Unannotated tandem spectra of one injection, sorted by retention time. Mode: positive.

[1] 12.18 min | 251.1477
# strong, over 20%
93.071, 105.069, 107.085, 131.085, 145.100, 147.117, 159.116, 175.111, 187.150
# weak, up to 20%
67.055, 68.052, 79.054, 81.070, 91.053, 95.084, 97.103, 109.072, 109.099, 119.082, 121.100, 130.084, 132.117, 133.060, 133.104, 135.117, 143.086, 146.099, 155.087, 156.093, 157.097, 157.153, 176.116, 177.161, 188.155, 206.160, 215.148

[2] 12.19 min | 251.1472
# strong, over 20%
81.069, 93.068, 131.086, 145.100, 147.115, 175.112, 187.147
# weak, up to 20%
67.055, 69.067, 79.055, 91.055, 92.058, 95.088, 105.070, 107.089, 109.064, 109.104, 117.066, 119.087, 121.103, 122.115, 133.099, 135.120, 143.081, 149.138, 157.105, 159.117, 171.123, 173.139, 176.113, 177.159, 185.131, 188.150, 197.147, 205.158, 215.152

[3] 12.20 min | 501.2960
# strong, over 20%
233.155
# weak, up to 20%
107.085, 145.101, 175.112, 177.165, 187.147, 188.152, 205.161, 215.145, 217.158, 234.155, 235.164, 249.172, 251.159, 252.168, 347.281

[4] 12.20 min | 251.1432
# strong, over 20%
105.069, 107.085, 119.082, 131.086, 145.101, 147.118, 175.110, 187.150
# weak, up to 20%
67.053, 69.070, 79.056, 81.068, 91.054, 93.071, 95.088, 109.100, 117.070, 121.105, 123.079, 128.059, 132.092, 133.100, 135.117, 143.086, 148.125, 158.107, 159.119, 162.129, 163.073, 163.109, 163.148, 173.091, 173.135, 176.119, 177.164, 197.139

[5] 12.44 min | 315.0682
# strong, over 20%
300.063
# weak, up to 20%
95.091, 121.025, 257.039, 269.082, 270.057, 271.056, 272.065, 285.040, 286.040, 299.056, 299.945, 301.067, 302.071

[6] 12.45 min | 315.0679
# strong, over 20%
300.062
# weak, up to 20%
257.040, 272.071, 285.038, 286.039, 299.055, 301.065, 302.067

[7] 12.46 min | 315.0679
# strong, over 20%
300.063
# weak, up to 20%
135.044, 257.046, 272.068, 285.040, 299.055, 301.068, 302.066

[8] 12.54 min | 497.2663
# strong, over 20%
231.138
# weak, up to 20%
119.087, 129.070, 143.086, 161.092, 175.148, 185.134, 186.137, 203.143, 204.151, 213.123, 231.223, 232.141, 233.143, 249.149

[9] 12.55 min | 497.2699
# strong, over 20%
231.138
# weak, up to 20%
129.072, 143.088, 157.098, 175.147, 185.132, 186.136, 203.144, 204.146, 232.141, 233.145, 249.149

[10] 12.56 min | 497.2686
# strong, over 20%
231.137
# weak, up to 20%
129.069, 133.098, 144.092, 147.111, 175.151, 185.132, 186.134, 203.142, 204.144, 232.141, 233.149, 249.149

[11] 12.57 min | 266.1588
# strong, over 20%
105.069, 129.068, 143.085, 145.106, 147.117, 175.112, 175.149, 185.132, 203.143, 204.147, 231.136
# weak, up to 20%
67.052, 79.055, 81.069, 82.074, 91.058, 93.069, 95.083, 107.048, 107.086, 109.102, 119.085, 120.093, 121.070, 131.083, 133.098, 144.091, 147.084, 157.096, 161.100, 169.102, 177.123, 177.164, 186.137, 213.129, 232.139

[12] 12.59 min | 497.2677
# strong, over 20%
231.138
# weak, up to 20%
129.068, 147.116, 175.147, 185.133, 203.144, 204.147, 232.141, 233.144, 249.148

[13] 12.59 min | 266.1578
# strong, over 20%
81.069, 91.055, 105.069, 109.100, 119.085, 129.069, 133.101, 143.084, 145.101, 147.118, 157.102, 175.144, 185.133, 203.144, 231.140
# weak, up to 20%
79.052, 93.071, 95.085, 107.087, 109.067, 120.087, 121.064, 121.095, 131.085, 142.081, 144.089, 147.080, 159.117, 160.125, 161.100, 186.135, 195.161, 204.149, 213.132, 213.157, 232.137

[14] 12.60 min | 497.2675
# strong, over 20%
231.138
# weak, up to 20%
129.071, 143.086, 147.116, 175.148, 185.133, 203.144, 204.147, 232.142, 233.149, 249.148

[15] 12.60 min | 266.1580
# strong, over 20%
81.070, 93.068, 105.069, 119.087, 133.101, 143.085, 145.100, 147.119, 157.101, 175.112, 175.144, 185.133, 203.144, 231.141
# weak, up to 20%
67.053, 79.053, 91.055, 95.048, 95.085, 106.073, 107.084, 109.065, 109.102, 121.064, 123.076, 129.069, 130.072, 131.084, 148.121, 159.121, 161.098, 161.125, 186.136, 204.145, 213.135, 232.149

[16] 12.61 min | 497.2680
# strong, over 20%
231.137
# weak, up to 20%
105.070, 147.117, 175.147, 185.132, 203.143, 204.147, 232.141, 233.145, 249.149

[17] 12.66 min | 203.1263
# strong, over 20%
79.054, 81.070, 91.054, 93.071, 105.070, 119.083, 129.070, 131.082, 133.100, 143.085, 145.101, 157.098
# weak, up to 20%
67.052, 71.047, 77.037, 92.058, 95.086, 106.077, 107.086, 109.061, 109.102, 115.052, 117.071, 121.064, 121.100, 128.061, 142.078, 144.097, 146.106, 147.080, 147.117, 148.096, 159.117, 161.098, 170.104, 175.176

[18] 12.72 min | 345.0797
# strong, over 20%
281.044, 287.051, 287.090, 288.061, 312.060, 315.051, 329.068, 330.078
# weak, up to 20%
73.025, 282.046, 284.071, 311.070, 313.066, 314.104, 330.177, 331.082

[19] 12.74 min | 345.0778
# strong, over 20%
281.045, 287.057, 312.063, 315.050, 329.063, 330.073
# weak, up to 20%
85.108, 133.063, 168.010, 248.174, 253.052, 282.056, 283.057, 284.065, 288.063, 289.062, 297.050, 298.914, 300.059, 301.078, 302.084, 311.054, 313.069, 314.080, 315.160, 316.056, 329.655, 330.248, 331.080, 332.110

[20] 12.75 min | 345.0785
# strong, over 20%
281.045, 287.055, 312.064, 315.052, 329.066, 330.072
# weak, up to 20%
135.042, 168.004, 213.057, 253.048, 254.047, 256.070, 257.085, 269.042, 282.046, 283.057, 284.065, 287.152, 288.056, 300.061, 301.068, 311.056, 313.070, 314.085, 316.052, 317.048, 330.211, 331.077, 332.081

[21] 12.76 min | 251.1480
# strong, over 20%
81.070, 91.055, 93.070, 95.086, 105.071, 107.085, 119.085, 131.085, 133.103, 145.101, 147.117, 159.114, 187.146, 205.159
# weak, up to 20%
67.053, 79.053, 83.086, 109.103, 111.082, 117.068, 121.103, 132.088, 135.116, 143.090, 144.089, 147.176, 149.130, 157.098, 161.099, 169.098, 175.115, 175.150, 182.108, 185.128, 188.153, 197.135

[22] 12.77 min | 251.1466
# strong, over 20%
81.071, 91.054, 93.071, 95.085, 105.068, 107.087, 119.084, 121.098, 131.085, 145.103, 159.117, 187.146, 188.153
# weak, up to 20%
67.054, 79.054, 95.051, 107.052, 108.087, 109.101, 117.071, 132.090, 133.101, 134.107, 135.118, 143.086, 146.106, 147.114, 148.120, 155.083, 161.143, 175.109, 185.133, 197.138, 205.157, 215.139, 233.153

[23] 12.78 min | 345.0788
# strong, over 20%
281.043, 287.054, 312.063, 315.051, 329.065, 330.072
# weak, up to 20%
135.042, 169.012, 253.049, 269.043, 282.047, 283.055, 284.066, 285.073, 288.061, 289.060, 299.058, 300.060, 301.069, 302.067, 311.054, 313.065, 314.071, 316.051, 331.076, 332.083

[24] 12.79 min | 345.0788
# strong, over 20%
281.045, 287.055, 312.063, 315.050, 329.065, 330.073
# weak, up to 20%
135.044, 253.053, 256.071, 282.049, 283.052, 284.069, 285.069, 288.057, 297.044, 299.053, 300.061, 301.067, 311.055, 313.068, 314.070, 316.053, 331.077, 332.074

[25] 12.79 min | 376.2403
# strong, over 20%
209.132, 292.204, 293.187, 302.183, 303.187, 358.272
# weak, up to 20%
135.109, 187.144, 275.187, 293.302, 294.182, 309.083, 360.077

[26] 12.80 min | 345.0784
# strong, over 20%
281.044, 287.055, 312.062, 315.049, 329.065, 330.073
# weak, up to 20%
135.043, 169.011, 253.049, 282.048, 283.052, 284.067, 285.072, 288.060, 299.049, 300.062, 301.068, 311.055, 313.066, 314.069, 316.053, 331.076, 332.076

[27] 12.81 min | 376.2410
# strong, over 20%
209.131, 275.178, 292.204, 293.190, 294.197, 302.187
# weak, up to 20%
208.140, 218.128, 302.328, 303.190, 342.077, 358.250, 358.304, 360.079

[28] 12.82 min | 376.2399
# strong, over 20%
209.130, 292.200, 293.190, 302.187
# weak, up to 20%
125.074, 126.052, 210.134, 210.187, 218.129, 275.175, 276.200, 294.196, 302.296, 303.184, 345.061, 349.156, 358.247, 359.239

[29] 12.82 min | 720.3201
# strong, over 20%
345.097, 346.096, 376.258
# weak, up to 20%
231.145, 345.281, 347.116, 377.259, 378.274

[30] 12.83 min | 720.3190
# strong, over 20%
345.095, 376.259
# weak, up to 20%
163.051, 171.836, 309.947, 345.311, 346.098, 347.097, 377.263

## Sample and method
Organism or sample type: Eremophila interstans
MS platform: micrOTOF-Q II
Material: leaf extract
Phylogenetic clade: h
Setting: eremean
Dataset: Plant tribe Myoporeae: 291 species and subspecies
